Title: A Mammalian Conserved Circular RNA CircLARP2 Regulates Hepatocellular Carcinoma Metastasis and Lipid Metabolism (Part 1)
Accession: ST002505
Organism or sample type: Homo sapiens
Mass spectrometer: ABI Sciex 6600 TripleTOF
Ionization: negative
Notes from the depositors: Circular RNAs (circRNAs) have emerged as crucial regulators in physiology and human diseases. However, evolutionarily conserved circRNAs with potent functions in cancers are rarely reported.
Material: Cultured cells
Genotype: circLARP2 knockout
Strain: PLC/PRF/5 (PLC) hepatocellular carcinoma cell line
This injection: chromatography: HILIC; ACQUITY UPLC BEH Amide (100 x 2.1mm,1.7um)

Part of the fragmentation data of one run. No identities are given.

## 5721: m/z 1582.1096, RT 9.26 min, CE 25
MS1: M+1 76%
mass | 174.9565 | 227.2023 | 255.2331 | 281.2505 | 283.2445 | 327.2345 | 688.5563 | 689.5627 | 690.5094 | 816.5568
Relative intensity | 22 | 90 | 75 | 55 | 26 | 80 | 40 | 25 | 100 | 95

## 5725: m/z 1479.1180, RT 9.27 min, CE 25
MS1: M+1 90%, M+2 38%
mass | 78.9583 | 168.0429 | 227.2025 | 255.2339 | 281.2497 | 301.9030 | 687.5480 | 688.5516 | 716.5266 | 747.5741
Relative intensity | 5 | 9 | 9 | 1 | 5 | 2 | 100 | 2 | 6 | 2

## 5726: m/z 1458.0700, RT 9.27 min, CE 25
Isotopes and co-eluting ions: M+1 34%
mass | 227.2019 | 228.2064 | 255.2337 | 256.2374 | 301.9028 | 303.2371 | 690.5087 | 691.5140 | 692.5182 | 751.5367
Relative intensity | 99 | 50 | 100 | 42 | 13 | 8 | 58 | 86 | 58 | 10

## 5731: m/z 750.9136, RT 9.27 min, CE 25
mass | 168.0435 | 227.2021 | 228.2052 | 255.2338 | 256.2373 | 303.2364 | 452.2811 | 480.3144 | 690.5106 | 691.5167
Relative intensity | 4 | 100 | 8 | 93 | 9 | 2 | 3 | 3 | 37 | 11

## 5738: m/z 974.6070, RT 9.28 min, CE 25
mass | 112.9850 | 133.8602 | 159.8844 | 174.9562 | 237.9969 | 860.6093 | 867.3569
Relative intensity | 100 | 6 | 6 | 23 | 7 | 16 | 8

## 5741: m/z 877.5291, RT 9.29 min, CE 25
mass | 174.9561 | 281.2496 | 282.2531 | 283.2444 | 284.2479 | 327.2345 | 328.2376 | 506.3282 | 507.3295 | 817.5618
Relative intensity | 22 | 95 | 56 | 40 | 28 | 100 | 74 | 15 | 16 | 96

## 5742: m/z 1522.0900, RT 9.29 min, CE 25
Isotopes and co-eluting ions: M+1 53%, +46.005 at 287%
mass | 88.7251 | 112.9850 | 129.4145 | 184.5567 | 277.2701 | 336.7195 | 687.5483 | 688.5485 | 794.4980
Relative intensity | 19 | 100 | 14 | 16 | 15 | 17 | 30 | 17 | 16

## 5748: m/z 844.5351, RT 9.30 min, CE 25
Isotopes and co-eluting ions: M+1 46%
mass | 112.9849 | 255.2356 | 301.9477 | 450.9659
Relative intensity | 100 | 1 | 2 | 1

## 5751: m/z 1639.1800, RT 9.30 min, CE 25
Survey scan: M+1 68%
mass | 89.0235 | 146.9604 | 174.9559 | 227.2016 | 255.2325 | 281.2496 | 716.5253 | 717.5268 | 860.6084 | 861.6115
Relative intensity | 37 | 36 | 100 | 33 | 30 | 29 | 42 | 30 | 65 | 69

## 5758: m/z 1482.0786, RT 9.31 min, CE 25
mass | 227.2021 | 253.2181 | 255.2337 | 281.2500 | 480.3091 | 687.5485 | 688.5518 | 689.5552 | 690.5096 | 716.5275
Relative intensity | 100 | 55 | 98 | 34 | 8 | 8 | 16 | 14 | 83 | 91

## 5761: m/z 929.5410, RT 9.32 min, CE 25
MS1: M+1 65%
mass | 241.0121 | 281.2506 | 351.4217 | 417.2407 | 579.3037 | 861.5547
Relative intensity | 19 | 35 | 7 | 11 | 15 | 100

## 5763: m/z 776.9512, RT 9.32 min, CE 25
mass | 168.0429 | 227.2020 | 253.2181 | 254.2215 | 255.2337 | 256.2370 | 281.2495 | 282.2527 | 716.5269 | 717.5295
Relative intensity | 5 | 47 | 100 | 11 | 53 | 6 | 53 | 6 | 39 | 16

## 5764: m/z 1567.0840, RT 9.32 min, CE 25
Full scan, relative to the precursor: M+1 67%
mass | 78.9582 | 152.9955 | 281.2498 | 283.2659 | 284.2690 | 419.2593 | 747.4982 | 748.5037 | 834.5307 | 835.5380
Relative intensity | 28 | 48 | 24 | 82 | 22 | 44 | 42 | 30 | 23 | 100

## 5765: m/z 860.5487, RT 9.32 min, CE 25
mass | 89.0237 | 101.0236 | 113.0237 | 119.0345 | 152.9955 | 179.0561 | 309.2812 | 445.2731 | 536.5067 | 698.5580
Relative intensity | 100 | 88 | 49 | 43 | 46 | 53 | 93 | 54 | 47 | 34

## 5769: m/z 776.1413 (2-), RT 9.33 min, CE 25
mass | 168.0429 | 227.2021 | 253.2181 | 255.2339 | 281.2496 | 452.2820 | 462.2971 | 478.2973 | 480.3088 | 716.5269
Relative intensity | 3 | 26 | 74 | 38 | 33 | 2 | 1 | 1 | 4 | 100

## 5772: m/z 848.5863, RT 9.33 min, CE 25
mass | 78.9582 | 152.9955 | 241.0115 | 283.2683 | 327.2336 | 419.2596 | 437.2663 | 478.3332 | 747.5038 | 788.5677
Relative intensity | 20 | 65 | 14 | 100 | 81 | 62 | 26 | 12 | 48 | 42

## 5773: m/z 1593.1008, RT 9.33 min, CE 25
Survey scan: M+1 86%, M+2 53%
mass | 78.9580 | 152.9957 | 223.0020 | 241.0121 | 281.2496 | 297.0395 | 417.2420 | 579.2947 | 861.5533 | 862.5552
Relative intensity | 6 | 6 | 3 | 17 | 41 | 3 | 9 | 10 | 100 | 3

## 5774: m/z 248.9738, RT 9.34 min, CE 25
mass | 110.9619 | 248.9739
Relative intensity | 1 | 100

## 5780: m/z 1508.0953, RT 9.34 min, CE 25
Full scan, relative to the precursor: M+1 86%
mass | 168.0426 | 224.0696 | 227.2020 | 253.2180 | 255.2337 | 281.2496 | 480.3108 | 716.5267 | 717.5336 | 776.5503
Relative intensity | 2 | 2 | 18 | 87 | 37 | 27 | 4 | 100 | 3 | 5

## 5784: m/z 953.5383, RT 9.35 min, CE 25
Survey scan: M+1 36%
mass | 241.0127 | 283.2650 | 303.2353 | 400.3357 | 408.9941 | 419.2526 | 581.3159 | 695.7666 | 784.5473 | 885.5544
Relative intensity | 27 | 25 | 22 | 5 | 6 | 6 | 10 | 5 | 5 | 100

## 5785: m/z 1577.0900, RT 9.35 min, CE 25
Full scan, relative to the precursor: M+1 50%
mass | 112.9849 | 227.9473 | 237.9509 | 253.2166 | 255.2334 | 429.5693 | 444.9034 | 636.5775 | 1001.7794 | 1184.2505
Relative intensity | 100 | 4 | 5 | 9 | 5 | 5 | 5 | 5 | 5 | 5

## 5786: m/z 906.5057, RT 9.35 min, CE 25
mass | 89.0235 | 101.0238 | 113.0238 | 119.0341 | 146.9604 | 161.0456 | 174.9560 | 179.0560 | 536.5098 | 860.6155
Relative intensity | 28 | 18 | 13 | 13 | 34 | 10 | 100 | 20 | 12 | 52

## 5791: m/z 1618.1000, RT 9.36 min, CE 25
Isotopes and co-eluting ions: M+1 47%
mass | 78.9581 | 152.9953 | 241.0124 | 283.2654 | 303.2339 | 304.2376 | 419.2591 | 581.3117 | 885.5532 | 886.5563
Relative intensity | 9 | 10 | 29 | 31 | 27 | 8 | 12 | 12 | 88 | 100

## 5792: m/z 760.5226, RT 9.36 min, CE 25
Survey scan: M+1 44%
mass | 78.9582 | 152.9956 | 255.2339 | 281.2495 | 391.2269 | 409.2383 | 417.2413 | 673.4841 | 714.5562 | 760.5216
Relative intensity | 27 | 61 | 100 | 74 | 63 | 22 | 25 | 70 | 36 | 21

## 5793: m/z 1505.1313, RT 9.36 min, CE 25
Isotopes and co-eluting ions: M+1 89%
mass | 78.9582 | 168.0424 | 253.2186 | 281.2484 | 402.4150 | 403.1953 | 473.5331 | 695.9068 | 713.5637 | 716.5264
Relative intensity | 5 | 11 | 7 | 4 | 2 | 2 | 2 | 3 | 100 | 7

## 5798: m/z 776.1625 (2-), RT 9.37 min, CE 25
mass | 168.0429 | 227.2022 | 253.2181 | 255.2338 | 281.2497 | 452.2814 | 462.3022 | 480.3102 | 716.5268 | 1533.9982
Relative intensity | 2 | 11 | 96 | 40 | 18 | 2 | 1 | 6 | 100 | 1

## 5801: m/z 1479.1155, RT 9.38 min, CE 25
mass | 78.9580 | 143.1171 | 168.0426 | 253.2175 | 255.2333 | 564.9153 | 687.5479 | 688.5448 | 716.5236
Relative intensity | 5 | 2 | 6 | 8 | 5 | 3 | 100 | 4 | 7

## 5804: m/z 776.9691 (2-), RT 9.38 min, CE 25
mass | 168.0427 | 227.2021 | 253.2181 | 254.2218 | 255.2339 | 256.2369 | 281.2496 | 480.3131 | 716.5270 | 717.5299
Relative intensity | 2 | 9 | 100 | 10 | 38 | 4 | 18 | 5 | 63 | 27

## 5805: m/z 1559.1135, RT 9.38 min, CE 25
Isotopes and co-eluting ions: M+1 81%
mass | 253.2182 | 254.2228 | 255.2343 | 256.2379 | 303.2335 | 304.2391 | 716.5256 | 717.5296 | 766.5428 | 767.5469
Relative intensity | 100 | 17 | 86 | 17 | 98 | 28 | 53 | 54 | 50 | 54

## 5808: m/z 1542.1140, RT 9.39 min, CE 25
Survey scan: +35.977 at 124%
mass | 108.8018 | 127.7150 | 163.5307 | 253.2189 | 255.2340 | 301.2184 | 301.9008 | 716.5300 | 750.5490 | 1188.0872
Relative intensity | 19 | 18 | 21 | 100 | 45 | 67 | 39 | 70 | 57 | 20

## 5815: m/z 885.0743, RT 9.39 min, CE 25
mass | 78.9582 | 152.9955 | 223.0014 | 241.0125 | 259.2436 | 283.2652 | 297.0402 | 303.2341 | 419.2580 | 581.3113
Relative intensity | 14 | 30 | 20 | 89 | 9 | 91 | 13 | 100 | 47 | 40

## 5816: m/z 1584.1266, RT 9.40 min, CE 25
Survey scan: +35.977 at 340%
mass | 253.2185 | 255.2364 | 281.2509 | 301.9470 | 303.2355 | 716.5320 | 742.5437 | 766.5472 | 792.5610 | 809.2494
Relative intensity | 100 | 30 | 70 | 34 | 84 | 47 | 37 | 56 | 29 | 22

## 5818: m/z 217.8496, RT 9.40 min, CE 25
mass | 82.2382 | 95.6066 | 139.2020 | 152.7690
Relative intensity | 74 | 75 | 72 | 100

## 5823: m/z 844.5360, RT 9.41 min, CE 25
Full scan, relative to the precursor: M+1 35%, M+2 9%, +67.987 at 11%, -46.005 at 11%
mass | 112.9849 | 213.9465 | 335.0617 | 475.1832
Relative intensity | 100 | 1 | 2 | 1

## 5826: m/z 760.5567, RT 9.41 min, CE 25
mass | 78.9582 | 152.9955 | 255.2338 | 281.2497 | 283.2650 | 391.2270 | 409.2373 | 417.2426 | 435.2527 | 673.4843
Relative intensity | 27 | 54 | 100 | 52 | 9 | 70 | 24 | 22 | 6 | 77

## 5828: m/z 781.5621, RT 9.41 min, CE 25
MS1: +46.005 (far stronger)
mass | 95.0627 | 254.2215 | 255.2260 | 301.9022 | 721.5418
Relative intensity | 39 | 81 | 79 | 79 | 100

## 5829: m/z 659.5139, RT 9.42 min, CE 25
mass | 78.9582 | 140.0114 | 209.1224 | 213.2196 | 253.2162 | 255.2334 | 659.5165
Relative intensity | 12 | 42 | 2 | 2 | 9 | 4 | 100

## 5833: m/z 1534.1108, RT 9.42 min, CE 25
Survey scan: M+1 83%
mass | 168.0426 | 227.2021 | 253.2181 | 255.2337 | 281.2495 | 480.3137 | 506.3282 | 716.5264 | 742.5425 | 743.5486
Relative intensity | 2 | 3 | 100 | 21 | 35 | 2 | 3 | 42 | 43 | 2

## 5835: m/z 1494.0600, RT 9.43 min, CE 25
mass | 78.9582 | 140.0115 | 255.2339 | 283.2434 | 327.2343 | 391.2257 | 452.2809 | 674.4896 | 760.5235 | 762.5128
Relative intensity | 9 | 6 | 94 | 39 | 100 | 8 | 17 | 7 | 6 | 85

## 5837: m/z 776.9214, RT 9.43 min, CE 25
mass | 168.0427 | 227.2029 | 253.2181 | 254.2215 | 255.2338 | 256.2365 | 281.2498 | 480.3115 | 716.5272 | 717.5291
Relative intensity | 3 | 5 | 100 | 8 | 42 | 3 | 9 | 5 | 30 | 10

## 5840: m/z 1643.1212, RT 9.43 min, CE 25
mass | 152.9955 | 223.0020 | 241.0120 | 283.2657 | 303.2336 | 419.2582 | 581.3087 | 861.5537 | 885.5529 | 911.5643
Relative intensity | 7 | 6 | 23 | 20 | 20 | 11 | 8 | 10 | 100 | 16

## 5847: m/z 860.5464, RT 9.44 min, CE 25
mass | 78.9581 | 128.9592 | 152.9960 | 241.0122 | 281.2502 | 309.2810 | 327.2354 | 445.2755 | 463.2871 | 773.5120
Relative intensity | 25 | 23 | 55 | 32 | 39 | 100 | 23 | 69 | 26 | 21

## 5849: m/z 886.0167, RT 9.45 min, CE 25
mass | 78.9582 | 152.9955 | 223.0021 | 241.0123 | 283.2654 | 284.2700 | 297.0389 | 303.2339 | 419.2588 | 581.3110
Relative intensity | 18 | 28 | 22 | 100 | 100 | 14 | 16 | 94 | 44 | 30

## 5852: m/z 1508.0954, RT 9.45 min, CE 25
mass | 168.0424 | 224.0688 | 227.2022 | 253.2182 | 255.2339 | 281.2498 | 480.3105 | 716.5269 | 717.5275 | 776.5516
Relative intensity | 2 | 2 | 5 | 100 | 46 | 7 | 6 | 88 | 1 | 3

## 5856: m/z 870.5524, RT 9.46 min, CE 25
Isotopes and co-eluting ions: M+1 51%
mass | 112.9850 | 117.4513 | 136.6012 | 250.3669 | 253.2178 | 287.4760 | 520.4062
Relative intensity | 100 | 2 | 2 | 2 | 5 | 2 | 2

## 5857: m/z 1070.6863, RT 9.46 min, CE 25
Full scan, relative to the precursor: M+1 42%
mass | 89.0235 | 101.0233 | 113.0237 | 143.0345 | 161.0452 | 179.0556 | 221.0672 | 700.5776 | 1024.6793 | 1060.7089
Relative intensity | 41 | 35 | 22 | 32 | 48 | 91 | 34 | 32 | 100 | 18

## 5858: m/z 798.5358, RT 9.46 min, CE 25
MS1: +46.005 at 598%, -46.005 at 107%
mass | 96.8884 | 122.9205 | 152.9955 | 269.2500 | 281.2532 | 305.2509 | 405.2415 | 492.3683 | 685.9948 | 711.4966
Relative intensity | 52 | 53 | 82 | 100 | 71 | 78 | 73 | 57 | 58 | 88

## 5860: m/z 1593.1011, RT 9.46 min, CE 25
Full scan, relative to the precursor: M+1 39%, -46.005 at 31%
mass | 152.9949 | 241.0121 | 281.2495 | 283.2629 | 328.1761 | 579.2960 | 748.5159 | 834.5490 | 861.5508 | 1345.2046
Relative intensity | 16 | 15 | 29 | 18 | 8 | 9 | 9 | 10 | 100 | 8

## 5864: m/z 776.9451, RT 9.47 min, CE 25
mass | 168.0431 | 227.2027 | 253.2181 | 254.2215 | 255.2337 | 256.2368 | 281.2489 | 480.3113 | 716.5268 | 717.5317
Relative intensity | 3 | 3 | 100 | 12 | 46 | 5 | 4 | 5 | 28 | 12

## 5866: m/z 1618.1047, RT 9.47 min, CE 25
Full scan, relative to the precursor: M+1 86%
mass | 78.9582 | 190.3457 | 217.1918 | 241.0132 | 281.2491 | 283.2659 | 303.2338 | 419.2624 | 885.5518 | 886.5605
Relative intensity | 10 | 9 | 10 | 32 | 9 | 33 | 36 | 12 | 100 | 93

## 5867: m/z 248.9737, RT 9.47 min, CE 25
mass | 91.0488 | 176.2104 | 220.9671 | 248.9740
Relative intensity | 1 | 1 | 1 | 100

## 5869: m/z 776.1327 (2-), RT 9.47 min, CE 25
mass | 168.0429 | 224.0691 | 227.2022 | 253.2181 | 255.2338 | 281.2492 | 462.3019 | 478.2940 | 480.3115 | 716.5269
Relative intensity | 2 | 1 | 3 | 100 | 46 | 4 | 2 | 2 | 7 | 100

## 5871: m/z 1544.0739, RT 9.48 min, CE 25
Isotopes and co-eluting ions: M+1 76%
mass | 78.9581 | 152.9954 | 255.2345 | 281.2495 | 327.2342 | 417.2444 | 674.4850 | 699.5007 | 762.5098 | 786.5385
Relative intensity | 41 | 28 | 100 | 85 | 83 | 53 | 29 | 56 | 92 | 39

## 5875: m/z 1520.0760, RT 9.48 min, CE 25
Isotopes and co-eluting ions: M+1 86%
mass | 78.9581 | 152.9956 | 255.2336 | 281.2493 | 283.2432 | 327.2343 | 452.2823 | 674.4913 | 762.5126 | 788.5266
Relative intensity | 14 | 11 | 66 | 34 | 42 | 100 | 11 | 11 | 61 | 29

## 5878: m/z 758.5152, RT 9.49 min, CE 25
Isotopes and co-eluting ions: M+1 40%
mass | 229.1967 | 251.2018 | 283.2427 | 327.2339 | 330.1101 | 430.2738 | 448.2857 | 464.3215 | 698.5164 | 758.5204
Relative intensity | 13 | 81 | 37 | 100 | 6 | 15 | 34 | 9 | 21 | 32

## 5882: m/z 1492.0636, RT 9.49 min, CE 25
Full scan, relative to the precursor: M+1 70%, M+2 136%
mass | 78.9580 | 152.9954 | 255.2336 | 281.2492 | 283.2652 | 391.2279 | 409.2370 | 419.2573 | 673.4828 | 760.5148
Relative intensity | 32 | 34 | 74 | 37 | 22 | 52 | 22 | 18 | 100 | 72

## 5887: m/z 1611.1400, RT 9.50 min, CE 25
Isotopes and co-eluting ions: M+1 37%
mass | 253.2181 | 255.2337 | 281.2493 | 282.2525 | 303.2341 | 329.2502 | 742.5424 | 743.5458 | 792.5582 | 793.5623
Relative intensity | 95 | 24 | 100 | 26 | 66 | 48 | 55 | 49 | 54 | 57

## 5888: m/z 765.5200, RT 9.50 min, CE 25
mass | 227.2020 | 228.2059 | 241.2180 | 242.2212 | 255.2334 | 256.2369 | 269.2510 | 270.2534 | 705.5279 | 765.5281
Relative intensity | 55 | 31 | 61 | 41 | 73 | 56 | 34 | 29 | 100 | 43

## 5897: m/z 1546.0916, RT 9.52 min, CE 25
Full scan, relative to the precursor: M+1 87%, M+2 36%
mass | 78.9583 | 140.0113 | 229.1969 | 281.2495 | 282.2526 | 283.2437 | 301.2184 | 327.2341 | 478.2982 | 788.5280
Relative intensity | 6 | 8 | 7 | 84 | 4 | 39 | 4 | 100 | 15 | 75

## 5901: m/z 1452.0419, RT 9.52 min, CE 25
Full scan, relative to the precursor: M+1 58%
mass | 203.1799 | 257.2284 | 301.1792 | 301.2184 | 354.1765 | 418.2768 | 436.2848 | 720.5013 | 731.6598 | 878.5986
Relative intensity | 3 | 15 | 5 | 100 | 3 | 7 | 17 | 56 | 3 | 3
